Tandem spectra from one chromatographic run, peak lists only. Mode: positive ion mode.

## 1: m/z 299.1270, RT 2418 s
57.0710 / 3,
130.9390 / 56,
153.0141 / 7,
187.0020 / 100,
188.0042 / 4,
211.8286 / 3,
243.0643 / 23

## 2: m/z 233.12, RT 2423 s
69.0346 / 6,
112.0740 / 8,
121.0292 / 5,
144.9936 / 26,
149.0605 / 71,
150.0639 / 2,
205.1233 / 100,
206.1265 / 6,
233.1182 / 54

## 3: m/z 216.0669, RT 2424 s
51.0367 / 4,
74.0975 / 5,
144.9937 / 100,
155.0705 / 7,
173.0824 / 9,
216.0678 / 20

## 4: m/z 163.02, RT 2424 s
105.0345 / 21,
107.0862 / 5,
139.0191 / 15,
163.0191 / 100

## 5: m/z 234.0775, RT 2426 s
69.0346 / 7,
88.0225 / 2,
112.0739 / 33,
128.9542 / 9,
144.9937 / 100,
149.0604 / 51,
150.0640 / 7,
205.1231 / 41,
206.1272 / 11,
234.0780 / 86

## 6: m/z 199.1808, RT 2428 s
69.0709 / 22,
74.0975 / 100,
100.0766 / 31,
111.0445 / 3,
111.1176 / 21,
117.1032 / 2,
154.1342 / 6,
199.1814 / 71

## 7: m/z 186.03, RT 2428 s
57.0709 / 3,
83.0865 / 4,
88.0226 / 53,
105.0486 / 3,
121.0080 / 2,
126.0555 / 3,
130.9396 / 7,
138.0557 / 3,
139.0187 / 3,
144.0661 / 8,
163.0189 / 100,
164.0224 / 2,
175.9666 / 2,
181.0296 / 100

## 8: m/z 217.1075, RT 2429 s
55.0554 / 2,
83.0501 / 6,
83.0863 / 3,
85.0658 / 2,
89.0606 / 10,
101.0608 / 6,
111.0449 / 32,
129.0553 / 14,
144.9940 / 15,
145.9963 / 2,
155.0710 / 63,
173.0817 / 68,
199.0973 / 8,
211.2163 / 2,
214.2316 / 2,
217.1078 / 100

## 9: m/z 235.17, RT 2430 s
57.0711 / 2,
82.9584 / 1,
112.0740 / 7,
128.9543 / 41,
144.9937 / 28,
145.9968 / 2,
146.9893 / 3,
178.1456 / 1,
179.1075 / 6,
206.1263 / 2,
235.1701 / 100

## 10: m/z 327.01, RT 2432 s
98.9851 / 100,
174.9929 / 49,
251.0022 / 13,
327.0103 / 2

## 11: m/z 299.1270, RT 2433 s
83.9995 / 4,
130.9392 / 36,
136.0629 / 5,
153.0143 / 5,
187.0021 / 100,
228.8524 / 5,
243.0647 / 15,
278.9040 / 4,
278.9413 / 4,
287.0212 / 3

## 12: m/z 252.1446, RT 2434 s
59.0503 / 4,
69.0347 / 3,
81.0707 / 3,
98.9851 / 85,
104.1078 / 36,
132.1025 / 4,
136.0626 / 4,
173.7895 / 3,
174.9929 / 4,
176.9907 / 4,
177.1057 / 3,
205.1245 / 3,
212.8708 / 3,
233.1175 / 6,
252.1450 / 100

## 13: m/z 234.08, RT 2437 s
88.0226 / 3,
112.0741 / 5,
128.9542 / 100,
144.9936 / 38,
149.0605 / 10,
205.1233 / 18,
206.1276 / 3,
234.0768 / 52

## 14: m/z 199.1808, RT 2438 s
55.0554 / 3,
69.0710 / 45,
71.0501 / 3,
74.0975 / 100,
81.0708 / 2,
83.0865 / 3,
100.0766 / 29,
111.1177 / 63,
112.1209 / 2,
199.1822 / 68

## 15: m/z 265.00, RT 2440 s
50.9522 / 4,
107.0954 / 5,
223.9773 / 34,
241.9886 / 100,
256.0032 / 32

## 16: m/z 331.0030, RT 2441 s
57.9739 / 2,
98.9851 / 100,
174.9931 / 17,
176.9891 / 22,
237.0946 / 2,
253.0000 / 5,
254.9949 / 4,
314.3239 / 2,
323.1985 / 3

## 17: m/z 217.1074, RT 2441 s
89.0605 / 5,
111.0449 / 31,
129.0554 / 7,
155.0711 / 54,
173.0816 / 67,
175.1124 / 7,
217.1075 / 100

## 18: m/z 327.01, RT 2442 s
98.9850 / 100,
174.9929 / 47,
251.0015 / 18

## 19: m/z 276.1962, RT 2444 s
57.0710 / 14,
75.9886 / 3,
77.9414 / 3,
128.9543 / 8,
143.0490 / 4,
164.0712 / 20,
177.1279 / 6,
220.1340 / 100,
234.1859 / 47,
244.8148 / 3,
276.1970 / 100

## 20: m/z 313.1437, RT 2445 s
57.0710 / 4,
85.1023 / 3,
91.0552 / 100,
92.0586 / 4,
121.9777 / 3,
149.0240 / 45,
205.0870 / 3,
213.8192 / 2,
239.8137 / 3

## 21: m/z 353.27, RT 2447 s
103.0761 / 26,
128.9543 / 4,
330.9207 / 6,
353.2672 / 100

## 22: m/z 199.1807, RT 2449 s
69.0709 / 23,
74.0975 / 100,
75.1008 / 2,
83.0864 / 2,
100.0766 / 34,
111.1177 / 28,
199.1815 / 76

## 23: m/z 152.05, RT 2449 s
58.0662 / 13,
59.0741 / 15,
152.0479 / 100

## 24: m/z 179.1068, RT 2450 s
52.0357 / 2,
57.0347 / 31,
62.9828 / 3,
88.0226 / 19,
90.0182 / 2,
151.0554 / 3,
151.0759 / 14,
179.1072 / 100

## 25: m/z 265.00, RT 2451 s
53.9122 / 3,
73.9612 / 4,
219.1747 / 5,
223.9781 / 45,
241.9881 / 100,
256.0034 / 31

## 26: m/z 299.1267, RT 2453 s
57.0710 / 5,
130.9390 / 50,
153.0140 / 15,
187.0016 / 100,
243.0645 / 15

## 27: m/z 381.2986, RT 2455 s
95.9329 / 3,
128.9544 / 16,
135.9775 / 3,
183.0943 / 3,
212.8743 / 4,
381.2990 / 100

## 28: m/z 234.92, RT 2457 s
57.0709 / 2,
128.9541 / 100,
144.9937 / 10,
179.1081 / 2

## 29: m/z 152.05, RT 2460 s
58.0258 / 1,
58.0663 / 13,
59.0741 / 21,
128.1337 / 1,
152.0479 / 100

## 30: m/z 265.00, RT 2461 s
67.9104 / 3,
203.9809 / 3,
212.8766 / 3,
223.9778 / 37,
241.9885 / 100,
256.0048 / 34

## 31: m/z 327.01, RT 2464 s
98.9851 / 100,
174.9932 / 41,
251.0017 / 16

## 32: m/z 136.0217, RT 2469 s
62.9830 / 4,
94.0662 / 5,
136.0221 / 100

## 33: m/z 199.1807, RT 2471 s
69.0709 / 15,
74.0975 / 100,
83.0864 / 2,
100.0767 / 24,
111.1177 / 17,
199.1816 / 74

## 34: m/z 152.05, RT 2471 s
58.0663 / 15,
59.0741 / 17,
89.0604 / 2,
93.0712 / 2,
152.0479 / 100

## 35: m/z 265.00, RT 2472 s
89.9769 / 3,
100.9232 / 3,
193.0646 / 4,
212.8948 / 4,
223.9781 / 37,
241.9883 / 100,
256.0038 / 30,
258.9136 / 4

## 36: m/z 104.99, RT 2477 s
53.0397 / 18,
58.0663 / 22,
60.0819 / 100,
88.0221 / 13

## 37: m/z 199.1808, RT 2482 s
69.0709 / 18,
72.0454 / 3,
74.0975 / 100,
100.0765 / 29,
111.1175 / 20,
199.1816 / 70

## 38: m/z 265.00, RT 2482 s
83.0725 / 3,
100.0208 / 3,
184.2222 / 3,
223.9774 / 29,
241.9883 / 100,
256.0042 / 27

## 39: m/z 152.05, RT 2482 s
58.0662 / 12,
59.0741 / 25,
68.2035 / 2,
84.6448 / 2,
108.4465 / 2,
112.5764 / 2,
113.7826 / 2,
152.0478 / 100

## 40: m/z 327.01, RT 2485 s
98.9851 / 100,
174.9929 / 47,
251.0006 / 15

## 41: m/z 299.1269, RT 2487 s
72.0886 / 4,
94.9434 / 4,
104.1069 / 4,
130.9391 / 48,
153.0141 / 6,
187.0019 / 100,
188.7844 / 5,
243.0646 / 21,
268.7249 / 4

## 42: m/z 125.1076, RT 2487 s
103.0139 / 3,
111.0213 / 33,
125.1080 / 100

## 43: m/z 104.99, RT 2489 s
53.0399 / 14,
55.9080 / 11,
58.0662 / 15,
60.0819 / 100

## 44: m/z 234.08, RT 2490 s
88.0227 / 11,
112.0740 / 12,
118.1014 / 8,
128.9544 / 54,
144.9936 / 80,
156.0178 / 9,
193.1333 / 11,
234.0765 / 100

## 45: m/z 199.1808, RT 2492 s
69.0710 / 22,
74.0975 / 100,
83.0866 / 2,
100.0765 / 36,
111.1177 / 21,
199.1814 / 75

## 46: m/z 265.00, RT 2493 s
103.0453 / 4,
133.1225 / 4,
152.8138 / 4,
212.8909 / 4,
223.9771 / 41,
238.0562 / 4,
241.9885 / 100,
256.0044 / 40

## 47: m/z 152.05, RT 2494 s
58.0663 / 17,
59.0741 / 18,
81.9058 / 3,
152.0479 / 100

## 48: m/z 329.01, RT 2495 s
98.9851 / 100,
165.1661 / 2,
174.9928 / 33,
176.9901 / 14,
209.8404 / 2,
222.1932 / 2,
239.9262 / 3,
251.0013 / 4,
252.9981 / 5

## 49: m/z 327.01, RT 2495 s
54.0156 / 2,
98.9850 / 100,
174.9927 / 60,
251.0014 / 25

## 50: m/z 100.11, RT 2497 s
55.0554 / 6,
59.0615 / 100,
60.0455 / 5,
83.0865 / 13,
100.1129 / 4

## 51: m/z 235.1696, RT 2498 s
50.9560 / 3,
88.0225 / 5,
101.0185 / 3,
128.9540 / 21,
130.9412 / 3,
144.9934 / 14,
235.1701 / 100

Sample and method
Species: Mycobacterium_sp
Acquired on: Q Exactive
Preparation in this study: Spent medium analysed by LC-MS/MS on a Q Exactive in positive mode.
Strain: URHB0044
Method: Q Exactive, positive mode, LC-MS/MS
Material: spent medium
Treatment: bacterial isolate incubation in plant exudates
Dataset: Avena isolates exudates uptake
Accession: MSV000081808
